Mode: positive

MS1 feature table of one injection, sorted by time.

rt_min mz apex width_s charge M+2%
15.28 646.621 3.2e1 8 - -
15.28 508.275 3.0e1 5 - -
15.28 521.488 2.6e1 7 - -
15.28 567.564 2.5e1 6 - -
15.28 688.664 2.3e1 7 - -
15.29 549.522 2.5e1 5 - -
15.29 124.962 1.1e1 8 - -
15.29 505.451 9.1e0 3 - -
15.29 274.909 8.1e0 4 - -
15.30 580.591 5.4e1 6 - -
15.30 608.605 4.6e1 15 - -
15.30 510.508 4.2e1 4 - -
15.30 621.614 2.6e1 6 - -
15.30 103.959 2.5e1 18 - -
15.30 302.976 2.4e1 7 - -
15.30 185.987 1.7e1 4 - -
15.30 677.673 1.2e1 6 - -
15.31 652.663 3.2e1 8 - -
15.31 607.596 3.1e1 4 - -
15.31 532.480 2.3e1 6 - -
15.31 528.546 1.8e1 6 - -
15.31 732.726 1.1e1 3 - -
15.31 564.555 6.5e1 13 - -
15.31 550.528 5.4e1 7 1 -
15.31 566.560 5.4e1 6 - -
15.31 101.010 3.9e1 45 - -
15.31 496.487 3.6e1 11 - -
15.31 485.277 3.0e1 5 - -
15.31 589.548 2.1e1 5 - -
15.31 167.988 1.9e1 5 - -
15.32 145.957 5.9e1 15 - -
15.32 632.602 4.0e1 2 - -
15.32 508.489 3.8e1 12 - -
15.32 581.571 2.9e1 4 - -
15.32 535.504 2.5e1 7 - -
15.32 582.213 2.4e1 3 - -
15.32 625.644 1.6e1 3 - -
15.32 689.671 9.1e0 5 - -
15.33 638.645 3.4e1 7 - -
15.33 647.629 2.7e1 6 - -
15.33 117.965 2.4e1 7 - -
15.33 704.695 1.4e1 3 - -
15.34 100.012 6.4e1 28 - -
15.34 554.561 4.2e1 10 - -
15.34 338.346 3.2e1 8 - -
15.34 441.327 3.1e1 5 - -
15.34 558.494 2.5e1 4 - -
15.34 449.270 2.0e1 14 - -
15.34 659.613 1.9e1 5 - -
15.35 618.601 4.3e1 15 - -
15.35 101.509 3.9e1 25 - -
15.35 596.602 3.8e1 19 - -
15.35 467.284 3.1e1 6 - -
15.35 565.542 2.7e1 5 - -
15.35 100.960 2.5e1 12 - -
15.35 678.676 2.3e1 2 - -
15.35 700.663 2.3e1 4 - -
15.35 611.636 1.9e1 5 - -
15.35 313.911 1.8e1 4 - -
15.35 528.554 1.8e1 6 - -
15.35 136.026 1.5e1 8 - -
15.36 223.988 4.4e1 18 - -
15.36 165.991 4.4e1 30 - -
15.36 636.639 4.0e1 3 - -
15.36 614.542 3.4e1 4 - -
15.36 621.625 3.4e1 6 - -
15.36 575.532 2.5e1 8 - -
15.36 511.509 2.4e1 4 - -
15.36 543.196 2.3e1 4 - -
15.36 587.536 1.8e1 4 - -
15.36 244.885 1.8e1 7 - -
15.36 450.387 1.6e1 4 - -
15.36 445.312 1.1e1 5 - -
15.36 524.514 5.8e1 13 - -
15.36 553.547 2.8e1 10 - -
15.36 628.591 2.3e1 4 - -
15.36 497.489 2.2e1 5 - -
15.36 156.994 1.9e1 4 - -
15.36 113.969 1.4e1 4 - -
15.37 540.535 4.6e1 8 - -
15.37 560.524 3.9e1 8 - -
15.37 658.634 3.4e1 4 - -
15.37 480.457 2.8e1 8 - -
15.37 665.667 2.1e1 5 - -
15.37 258.912 2.1e1 3 - -
15.37 673.643 1.7e1 9 - -
15.38 546.505 3.2e1 6 - -
15.38 595.593 3.1e1 4 - -
15.38 668.604 1.7e1 4 - -
15.39 664.672 4.3e1 14 - -
15.39 660.630 3.6e1 13 - -
15.39 314.278 3.3e1 10 - -
15.39 114.013 2.5e1 5 - -
15.39 625.651 1.9e1 4 - -
15.39 697.628 1.6e1 6 - -
15.39 125.969 9.1e0 5 - -
15.40 550.536 6.4e1 20 1 -
15.40 145.956 5.8e1 18 - -
15.40 510.492 4.8e1 7 - -
15.40 554.553 4.2e1 4 - -
15.40 688.672 2.6e1 5 - -
15.40 584.583 2.4e1 5 - -
15.40 541.554 2.3e1 10 - -
15.40 466.429 2.0e1 5 - -
15.40 101.965 1.7e1 10 - -
15.40 102.506 1.7e1 13 - -
15.41 616.584 3.2e1 4 - -
15.41 635.630 3.2e1 7 - -
15.41 146.984 3.2e1 20 - -
15.41 484.483 2.4e1 5 - -
15.41 110.021 1.9e1 6 - -
15.41 504.455 1.9e1 4 - -
15.41 470.480 1.8e1 3 - -
15.41 698.665 1.5e1 4 - -
15.41 124.963 1.3e1 7 - -
15.41 505.454 1.2e1 6 - -
15.41 187.989 1.1e1 4 - -
15.42 576.546 5.2e1 17 - -
15.42 526.528 5.1e1 7 - -
15.42 574.529 5.1e1 3 - -
15.42 520.482 3.8e1 7 - -
15.42 136.023 1.8e1 5 - -
15.42 714.709 1.6e1 5 - -
15.42 424.360 1.6e1 4 - -
15.42 671.623 1.6e1 5 - -
15.42 732.736 1.5e1 4 - -
15.42 487.372 1.2e1 4 - -
15.42 508.484 3.8e1 8 - -
15.42 662.646 3.5e1 8 - -
15.42 138.979 3.4e1 5 - -
15.42 700.692 2.1e1 5 - -
15.43 594.599 5.6e1 14 - -
15.43 568.572 4.9e1 5 - -
15.43 678.695 2.7e1 5 - -
15.43 645.610 2.2e1 3 - -
15.43 241.890 1.8e1 3 - -
15.44 578.568 6.2e1 13 - -
15.44 582.593 4.4e1 4 - -
15.44 142.990 3.7e1 10 - -
15.44 651.646 2.8e1 4 - -
15.44 527.532 2.2e1 4 - -
15.44 561.534 2.0e1 6 - -
15.44 663.452 9.1e0 5 - -
15.45 648.649 4.7e1 6 - -
15.45 574.541 3.7e1 2 - -
15.45 704.685 2.5e1 4 - -
15.45 470.464 1.8e1 3 - -
15.45 178.993 1.1e1 4 - -
15.45 112.085 1.1e1 5 - -
15.46 541.212 4.4e1 9 - -
15.46 650.656 4.2e1 8 - -
15.46 630.596 3.5e1 7 - -
15.46 508.273 3.4e1 6 - -
15.46 453.777 2.8e1 5 - -
15.46 647.635 2.5e1 4 - -
15.46 533.499 2.3e1 4 - -
15.46 583.587 2.2e1 5 - -
15.46 611.609 2.0e1 5 - -
15.47 592.579 6.5e1 13 - -
15.47 650.648 4.6e1 6 - -
15.47 539.534 3.7e1 7 - -
15.47 535.499 2.4e1 4 - -
15.47 616.575 3.9e1 8 - -
15.47 595.597 3.6e1 16 - -
15.47 656.613 3.2e1 5 - -
15.47 558.496 2.9e1 6 - -
15.47 541.204 2.7e1 5 - -
15.47 661.627 2.4e1 4 - -
15.47 691.681 2.2e1 7 - -
15.47 682.734 1.5e1 6 - -
15.48 591.569 3.8e1 10 - -
15.48 579.563 3.5e1 8 - -
15.48 658.613 3.4e1 6 - -
15.48 560.518 3.2e1 6 - -
15.48 284.916 3.2e1 5 - -
15.48 607.598 3.0e1 6 - -
15.48 642.583 2.6e1 6 - -
15.48 103.956 2.4e1 10 - -
15.48 136.019 1.7e1 3 - -
15.48 598.530 1.7e1 4 - -
15.49 498.510 3.1e1 4 - -
15.49 577.545 3.0e1 8 - -
15.49 138.982 2.8e1 16 - -
15.49 679.667 1.9e1 4 - -
15.49 570.619 1.9e1 3 - -
15.49 601.555 1.7e1 5 - -
15.49 544.484 1.7e1 2 - -
15.50 548.517 6.0e1 19 - -
15.50 704.711 1.8e1 4 - -
15.50 339.347 1.2e1 5 - -
15.51 646.624 4.2e1 7 - -
15.51 182.186 2.3e1 8 - -
15.51 626.563 2.1e1 5 - -
15.52 622.628 5.8e1 8 1 -
15.52 638.642 4.8e1 4 - -
15.52 494.461 3.4e1 9 - -
15.52 702.682 2.9e1 2 - -
15.52 452.397 1.7e1 5 - -
15.53 630.583 4.4e1 6 - -
15.53 496.489 3.9e1 3 - -
